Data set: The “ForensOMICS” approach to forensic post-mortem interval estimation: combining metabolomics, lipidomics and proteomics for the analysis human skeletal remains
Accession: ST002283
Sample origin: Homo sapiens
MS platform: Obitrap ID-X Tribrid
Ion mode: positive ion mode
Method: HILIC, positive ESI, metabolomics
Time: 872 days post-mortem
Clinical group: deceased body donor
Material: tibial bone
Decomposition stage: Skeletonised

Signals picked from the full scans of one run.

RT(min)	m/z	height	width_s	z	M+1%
2.05	341.268	2.1e5	6	-	-
2.05	133.101	1.9e5	2	-	-
2.05	181.383	1.8e5	2	-	-
2.06	274.200	4.8e5	6	-	-
2.06	665.458	4.6e5	7	1	62
2.06	330.205	4.5e5	3	-	-
2.06	482.346	4.4e5	11	-	-
2.06	761.546	4.3e5	3	-	-
2.06	320.185	3.5e5	17	-	-
2.06	163.147	3.1e5	4	-	-
2.06	357.263	2.5e5	11	-	-
2.07	513.365	4.7e5	3	3	61
2.07	675.417	4.5e5	3	2	75
2.07	739.019	3.8e5	4	2	117
2.07	370.204	2.7e5	3	-	-
2.07	414.284	2.2e5	16	-	-
2.07	181.158	2.0e5	3	-	-
2.07	354.299	2.0e5	4	-	-
2.08	702.992	4.9e5	2	-	-
2.08	350.268	4.7e5	7	-	-
2.08	697.430	2.6e5	4	2	134
2.08	446.291	2.2e5	5	-	-
2.08	784.060	1.6e5	4	-	-
2.09	528.040	4.6e5	6	3	149
2.09	221.153	4.3e5	7	-	-
2.09	332.251	3.0e5	9	-	-
2.09	423.321	2.6e5	3	-	-
2.09	264.158	2.5e5	5	-	-
2.09	725.003	2.2e5	3	-	-
2.09	520.331	2.0e5	8	-	-
2.09	279.092	1.8e5	4	-	-
2.10	640.388	2.5e5	4	-	-
2.10	347.224	2.2e5	3	-	-
2.10	783.043	1.7e5	3	-	-
2.11	697.488	5.1e5	3	2	75
2.11	324.252	4.2e5	7	-	-
2.11	257.174	3.7e5	4	-	-
2.11	339.227	3.3e5	5	-	-
2.11	761.031	3.1e5	3	-	-
2.11	364.211	2.6e5	11	-	-
2.11	321.216	2.6e5	5	-	-
2.11	183.137	2.4e5	5	-	-
2.11	371.242	2.1e5	10	-	-
2.11	147.116	2.0e5	10	-	-
2.11	435.285	1.7e5	3	-	-
2.11	239.148	1.2e5	3	-	-
2.12	719.500	5.1e5	3	2	86
2.12	684.414	3.8e5	5	-	-
2.12	685.484	3.7e5	13	1	42
2.12	719.442	2.6e5	3	-	-
2.12	337.211	1.6e5	3	-	-
2.13	435.321	4.5e5	3	-	-
2.13	464.336	4.0e5	4	-	-
2.13	728.441	3.6e5	3	-	-
2.13	391.305	3.1e5	3	-	-
2.13	533.373	2.9e5	3	-	-
2.13	371.219	2.8e5	3	-	-
2.13	348.253	1.8e5	4	-	-
2.13	438.320	1.7e5	6	-	-
2.14	358.258	5.0e5	6	-	-
2.14	198.148	4.8e5	7	-	-
2.14	374.290	3.8e5	9	-	-
2.14	141.127	3.2e5	4	-	-
2.14	343.211	3.2e5	6	-	-
2.14	401.289	2.8e5	10	-	-
2.14	260.185	2.8e5	2	-	-
2.14	364.247	2.7e5	9	-	-
2.14	209.153	2.6e5	7	-	-
2.14	351.227	1.8e5	3	-	-
2.14	344.229	1.7e5	6	-	-
2.14	284.185	1.6e5	4	-	-
2.14	330.235	1.6e5	5	-	-
2.14	320.221	1.6e5	3	-	-
2.14	409.305	5.0e5	3	-	-
2.14	444.310	3.1e5	4	-	-
2.14	161.132	2.8e5	6	-	-
2.14	137.132	1.9e5	3	-	-
2.15	350.232	4.6e5	12	-	-
2.15	763.527	4.6e5	3	2	96
2.15	332.221	4.5e5	6	-	-
2.15	123.116	4.4e5	4	-	-
2.15	177.127	4.3e5	6	-	-
2.15	139.111	4.1e5	6	-	-
2.15	411.322	3.9e5	6	-	-
2.15	280.190	3.8e5	4	-	-
2.15	604.455	3.3e5	18	-	-
2.15	587.077	3.2e5	5	-	-
2.15	343.227	3.2e5	9	-	-
2.15	448.305	3.2e5	5	-	-
2.15	378.321	2.9e5	3	-	-
2.15	620.450	2.8e5	6	-	-
2.15	498.342	2.8e5	7	-	-
2.15	600.429	2.8e5	5	-	-
2.15	376.248	2.7e5	4	-	-
2.15	328.219	2.7e5	7	-	-
2.15	400.268	2.6e5	3	-	-
2.15	572.737	2.6e5	4	-	-
2.15	383.290	2.6e5	3	-	-
2.15	442.295	2.5e5	4	-	-
2.15	529.704	2.5e5	4	-	-
